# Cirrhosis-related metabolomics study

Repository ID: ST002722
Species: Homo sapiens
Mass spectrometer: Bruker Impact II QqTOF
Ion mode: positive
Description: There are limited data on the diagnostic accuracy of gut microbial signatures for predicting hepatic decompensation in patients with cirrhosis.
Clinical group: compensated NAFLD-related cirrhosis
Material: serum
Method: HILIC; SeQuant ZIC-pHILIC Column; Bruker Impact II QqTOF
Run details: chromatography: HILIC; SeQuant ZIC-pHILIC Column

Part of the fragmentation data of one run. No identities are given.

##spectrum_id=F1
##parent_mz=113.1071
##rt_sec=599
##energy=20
Peak m/z & Height \\
70.065 & 954 \\
113.107 & 1000 \\
END

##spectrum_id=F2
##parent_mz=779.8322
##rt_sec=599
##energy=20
Peak m/z & Height \\
184.074 & 1000 \\
END

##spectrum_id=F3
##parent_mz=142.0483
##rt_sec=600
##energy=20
Peak m/z & Height \\
95.060 & 1000 \\
END

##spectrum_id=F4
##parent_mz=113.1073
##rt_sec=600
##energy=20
Peak m/z & Height \\
70.065 & 513 \\
113.108 & 1000 \\
END

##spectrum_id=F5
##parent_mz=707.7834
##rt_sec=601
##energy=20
Peak m/z & Height \\
120.082 & 568 \\
177.088 & 1000 \\
699.281 & 839 \\
699.784 & 818 \\
END

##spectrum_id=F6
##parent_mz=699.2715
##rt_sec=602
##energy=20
Peak m/z & Height \\
184.074 & 1000 \\
END

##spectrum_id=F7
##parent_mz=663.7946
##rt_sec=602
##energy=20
Peak m/z & Height \\
655.285 & 1000 \\
END

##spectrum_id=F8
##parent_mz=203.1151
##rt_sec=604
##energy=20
Peak m/z & Height \\
70.065 & 528 \\
85.029 & 1000 \\
98.060 & 310 \\
101.008 & 415 \\
119.020 & 834 \\
137.030 & 293 \\
144.065 & 310 \\
203.115 & 298 \\
END

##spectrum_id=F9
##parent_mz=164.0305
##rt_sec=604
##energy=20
Peak m/z & Height \\
85.029 & 646 \\
103.039 & 764 \\
162.114 & 1000 \\
END

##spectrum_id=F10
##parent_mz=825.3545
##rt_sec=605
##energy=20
Peak m/z & Height \\
825.344 & 1000 \\
825.854 & 913 \\
END

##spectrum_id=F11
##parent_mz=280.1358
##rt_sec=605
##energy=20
Peak m/z & Height \\
262.126 & 1000 \\
END

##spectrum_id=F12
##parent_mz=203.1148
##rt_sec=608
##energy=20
Peak m/z & Height \\
85.028 & 1000 \\
101.008 & 393 \\
119.019 & 538 \\
END

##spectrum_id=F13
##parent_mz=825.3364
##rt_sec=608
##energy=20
Peak m/z & Height \\
825.349 & 1000 \\
END

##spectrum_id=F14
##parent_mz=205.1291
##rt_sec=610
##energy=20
Peak m/z & Height \\
85.028 & 1000 \\
END

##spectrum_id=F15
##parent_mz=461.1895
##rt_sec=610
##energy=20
Peak m/z & Height \\
147.077 & 236 \\
169.059 & 343 \\
315.114 & 1000 \\
316.110 & 223 \\
END

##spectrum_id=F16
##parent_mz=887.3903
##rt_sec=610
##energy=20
Peak m/z & Height \\
147.077 & 1000 \\
293.146 & 210 \\
END

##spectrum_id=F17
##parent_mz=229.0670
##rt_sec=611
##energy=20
Peak m/z & Height \\
84.044 & 1000 \\
END

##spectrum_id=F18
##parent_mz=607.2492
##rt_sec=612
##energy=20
Peak m/z & Height \\
147.076 & 791 \\
169.059 & 720 \\
315.117 & 1000 \\
END

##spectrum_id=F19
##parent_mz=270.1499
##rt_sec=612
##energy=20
Peak m/z & Height \\
212.095 & 1000 \\
END

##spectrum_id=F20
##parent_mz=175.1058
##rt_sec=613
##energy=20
Peak m/z & Height \\
84.081 & 1000 \\
END

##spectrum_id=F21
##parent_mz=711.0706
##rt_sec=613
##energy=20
Peak m/z & Height \\
71.037 & 85 \\
177.044 & 258 \\
179.042 & 203 \\
283.049 & 74 \\
285.046 & 122 \\
287.043 & 78 \\
336.052 & 499 \\
338.050 & 1000 \\
340.047 & 609 \\
342.043 & 137 \\
389.056 & 93 \\
391.053 & 317 \\
393.050 & 282 \\
395.050 & 68 \\
442.060 & 88 \\
444.058 & 357 \\
446.053 & 385 \\
448.051 & 134 \\
497.060 & 298 \\
499.059 & 373 \\
501.054 & 184 \\
553.063 & 69 \\
END

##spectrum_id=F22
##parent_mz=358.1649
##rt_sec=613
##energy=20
Peak m/z & Height \\
212.095 & 1000 \\
END

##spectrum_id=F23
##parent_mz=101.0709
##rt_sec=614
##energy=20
Peak m/z & Height \\
84.045 & 1000 \\
END

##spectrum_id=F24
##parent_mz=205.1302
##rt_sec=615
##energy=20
Peak m/z & Height \\
85.029 & 1000 \\
END

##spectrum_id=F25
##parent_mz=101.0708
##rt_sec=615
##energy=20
Peak m/z & Height \\
84.045 & 1000 \\
END

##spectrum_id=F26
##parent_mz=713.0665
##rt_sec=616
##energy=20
Peak m/z & Height \\
71.037 & 188 \\
177.044 & 461 \\
179.042 & 475 \\
181.039 & 125 \\
285.047 & 160 \\
336.054 & 344 \\
338.050 & 1000 \\
339.048 & 121 \\
340.047 & 855 \\
342.044 & 261 \\
391.053 & 406 \\
393.051 & 423 \\
395.047 & 180 \\
444.058 & 410 \\
446.054 & 691 \\
448.051 & 329 \\
497.061 & 297 \\
499.059 & 553 \\
501.055 & 417 \\
552.061 & 200 \\
553.061 & 178 \\
554.059 & 160 \\
END

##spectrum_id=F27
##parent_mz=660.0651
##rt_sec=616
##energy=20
Peak m/z & Height \\
338.053 & 1000 \\
END

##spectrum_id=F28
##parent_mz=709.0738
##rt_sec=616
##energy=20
Peak m/z & Height \\
71.037 & 134 \\
88.063 & 97 \\
177.044 & 449 \\
179.042 & 277 \\
283.049 & 102 \\
285.046 & 108 \\
336.052 & 636 \\
338.050 & 1000 \\
340.047 & 445 \\
389.057 & 191 \\
391.053 & 445 \\
393.051 & 201 \\
442.060 & 232 \\
444.057 & 482 \\
445.057 & 105 \\
446.055 & 328 \\
495.064 & 201 \\
497.061 & 423 \\
499.058 & 374 \\
501.056 & 101 \\
551.064 & 120 \\
552.062 & 139 \\
END

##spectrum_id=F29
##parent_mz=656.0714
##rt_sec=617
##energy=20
Peak m/z & Height \\
338.050 & 1000 \\
END

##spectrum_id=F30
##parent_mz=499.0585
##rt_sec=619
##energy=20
Peak m/z & Height \\
179.042 & 1000 \\
END

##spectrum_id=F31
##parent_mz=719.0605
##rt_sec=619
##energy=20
Peak m/z & Height \\
177.045 & 102 \\
179.041 & 291 \\
181.039 & 183 \\
285.047 & 100 \\
287.043 & 165 \\
289.039 & 108 \\
338.049 & 274 \\
340.046 & 926 \\
342.044 & 1000 \\
344.042 & 367 \\
393.049 & 262 \\
395.048 & 365 \\
397.046 & 200 \\
446.053 & 204 \\
448.052 & 445 \\
450.048 & 410 \\
452.043 & 127 \\
499.056 & 95 \\
501.055 & 323 \\
503.053 & 392 \\
505.049 & 186 \\
555.057 & 100 \\
END

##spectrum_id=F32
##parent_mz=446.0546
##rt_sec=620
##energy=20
Peak m/z & Height \\
177.043 & 863 \\
179.041 & 1000 \\
END

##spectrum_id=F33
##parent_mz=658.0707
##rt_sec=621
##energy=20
Peak m/z & Height \\
338.049 & 1000 \\
END

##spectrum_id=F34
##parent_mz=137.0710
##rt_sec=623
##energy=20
Peak m/z & Height \\
94.064 & 562 \\
137.071 & 1000 \\
END

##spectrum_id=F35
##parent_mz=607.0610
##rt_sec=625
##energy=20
Peak m/z & Height \\
338.049 & 1000 \\
END

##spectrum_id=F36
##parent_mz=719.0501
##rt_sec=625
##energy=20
Peak m/z & Height \\
177.045 & 67 \\
179.042 & 225 \\
181.039 & 168 \\
285.046 & 76 \\
287.044 & 174 \\
289.042 & 120 \\
338.051 & 329 \\
340.047 & 901 \\
341.045 & 78 \\
342.044 & 1000 \\
344.041 & 363 \\
393.051 & 222 \\
395.048 & 283 \\
397.045 & 165 \\
446.053 & 182 \\
448.053 & 407 \\
450.049 & 326 \\
452.045 & 112 \\
501.054 & 278 \\
503.053 & 308 \\
505.048 & 171 \\
556.059 & 69 \\
END

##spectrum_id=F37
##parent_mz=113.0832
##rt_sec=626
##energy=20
Peak m/z & Height \\
70.065 & 1000 \\
END

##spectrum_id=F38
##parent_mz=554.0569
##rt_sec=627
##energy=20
Peak m/z & Height \\
71.038 & 328 \\
177.043 & 549 \\
179.041 & 637 \\
336.053 & 375 \\
338.051 & 1000 \\
339.049 & 793 \\
340.048 & 866 \\
341.046 & 335 \\
342.046 & 467 \\
END

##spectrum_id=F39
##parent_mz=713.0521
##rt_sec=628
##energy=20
Peak m/z & Height \\
71.037 & 164 \\
177.045 & 354 \\
179.041 & 417 \\
285.046 & 124 \\
336.052 & 331 \\
338.050 & 1000 \\
339.049 & 139 \\
340.047 & 833 \\
342.045 & 263 \\
391.053 & 336 \\
393.050 & 433 \\
395.048 & 198 \\
444.057 & 424 \\
446.055 & 521 \\
448.052 & 334 \\
497.061 & 245 \\
499.057 & 476 \\
501.055 & 310 \\
503.050 & 124 \\
552.062 & 147 \\
553.061 & 133 \\
554.059 & 140 \\
END

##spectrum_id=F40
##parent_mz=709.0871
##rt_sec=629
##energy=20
Peak m/z & Height \\
71.037 & 132 \\
88.064 & 94 \\
177.044 & 323 \\
179.041 & 176 \\
283.049 & 107 \\
285.046 & 142 \\
336.053 & 637 \\
338.050 & 1000 \\
340.046 & 392 \\
389.056 & 188 \\
391.052 & 309 \\
393.048 & 186 \\
442.061 & 188 \\
444.057 & 493 \\
446.054 & 265 \\
495.063 & 141 \\
497.060 & 372 \\
499.057 & 296 \\
501.054 & 89 \\
551.063 & 105 \\
552.061 & 125 \\
553.060 & 92 \\
END

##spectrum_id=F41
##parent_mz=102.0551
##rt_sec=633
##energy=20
Peak m/z & Height \\
84.044 & 1000 \\
END

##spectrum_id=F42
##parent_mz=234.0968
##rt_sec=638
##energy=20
Peak m/z & Height \\
128.033 & 1000 \\
END

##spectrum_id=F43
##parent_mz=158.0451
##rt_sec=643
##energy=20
Peak m/z & Height \\
70.066 & 1000 \\
END

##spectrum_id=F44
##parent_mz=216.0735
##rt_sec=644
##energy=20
Peak m/z & Height \\
156.040 & 1000 \\
END

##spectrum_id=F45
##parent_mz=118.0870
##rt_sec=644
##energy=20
Peak m/z & Height \\
70.066 & 359 \\
118.088 & 1000 \\
END

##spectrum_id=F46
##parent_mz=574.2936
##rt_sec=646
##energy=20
Peak m/z & Height \\
574.295 & 1000 \\
END

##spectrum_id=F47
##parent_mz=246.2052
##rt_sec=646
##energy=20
Peak m/z & Height \\
84.044 & 351 \\
88.077 & 436 \\
246.205 & 1000 \\
END

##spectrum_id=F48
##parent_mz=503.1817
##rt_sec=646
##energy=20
Peak m/z & Height \\
203.053 & 1000 \\
263.085 & 983 \\
END

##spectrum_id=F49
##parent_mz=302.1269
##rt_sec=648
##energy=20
Peak m/z & Height \\
302.123 & 1000 \\
END

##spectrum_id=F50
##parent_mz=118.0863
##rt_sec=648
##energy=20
Peak m/z & Height \\
72.080 & 369 \\
118.086 & 1000 \\
END

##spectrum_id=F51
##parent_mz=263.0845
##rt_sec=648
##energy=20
Peak m/z & Height \\
203.053 & 1000 \\
END

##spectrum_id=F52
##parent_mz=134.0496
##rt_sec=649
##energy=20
Peak m/z & Height \\
74.024 & 1000 \\
88.040 & 318 \\
END

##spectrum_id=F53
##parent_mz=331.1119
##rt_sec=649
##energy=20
Peak m/z & Height \\
331.109 & 1000 \\
END

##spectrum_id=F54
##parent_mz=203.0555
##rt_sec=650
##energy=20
Peak m/z & Height \\
85.029 & 768 \\
101.008 & 691 \\
119.020 & 1000 \\
END

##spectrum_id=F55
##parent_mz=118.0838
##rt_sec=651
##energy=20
Peak m/z & Height \\
118.087 & 1000 \\
END

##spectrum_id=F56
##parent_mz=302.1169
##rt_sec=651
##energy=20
Peak m/z & Height \\
302.119 & 1000 \\
END

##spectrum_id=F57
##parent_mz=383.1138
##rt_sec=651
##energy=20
Peak m/z & Height \\
203.053 & 1000 \\
END

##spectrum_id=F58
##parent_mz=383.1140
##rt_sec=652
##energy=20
Peak m/z & Height \\
203.053 & 1000 \\
END

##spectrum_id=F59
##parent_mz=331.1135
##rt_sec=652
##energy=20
Peak m/z & Height \\
331.110 & 1000 \\
END

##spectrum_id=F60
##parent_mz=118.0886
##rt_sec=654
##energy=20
Peak m/z & Height \\
118.087 & 1000 \\
END

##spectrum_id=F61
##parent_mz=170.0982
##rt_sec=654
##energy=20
Peak m/z & Height \\
81.045 & 123 \\
83.060 & 203 \\
96.069 & 153 \\
109.077 & 181 \\
124.088 & 1000 \\
170.095 & 123 \\
END

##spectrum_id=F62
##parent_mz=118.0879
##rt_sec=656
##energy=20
Peak m/z & Height \\
118.086 & 1000 \\
END

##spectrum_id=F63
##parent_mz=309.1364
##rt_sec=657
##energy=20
Peak m/z & Height \\
81.033 & 188 \\
84.044 & 205 \\
97.028 & 540 \\
114.056 & 102 \\
130.051 & 876 \\
142.051 & 113 \\
147.076 & 117 \\
162.055 & 85 \\
192.065 & 98 \\
208.061 & 289 \\
209.091 & 75 \\
225.087 & 373 \\
238.071 & 84 \\
256.080 & 114 \\
273.107 & 1000 \\
274.109 & 112 \\
291.117 & 528 \\
292.121 & 97 \\
END
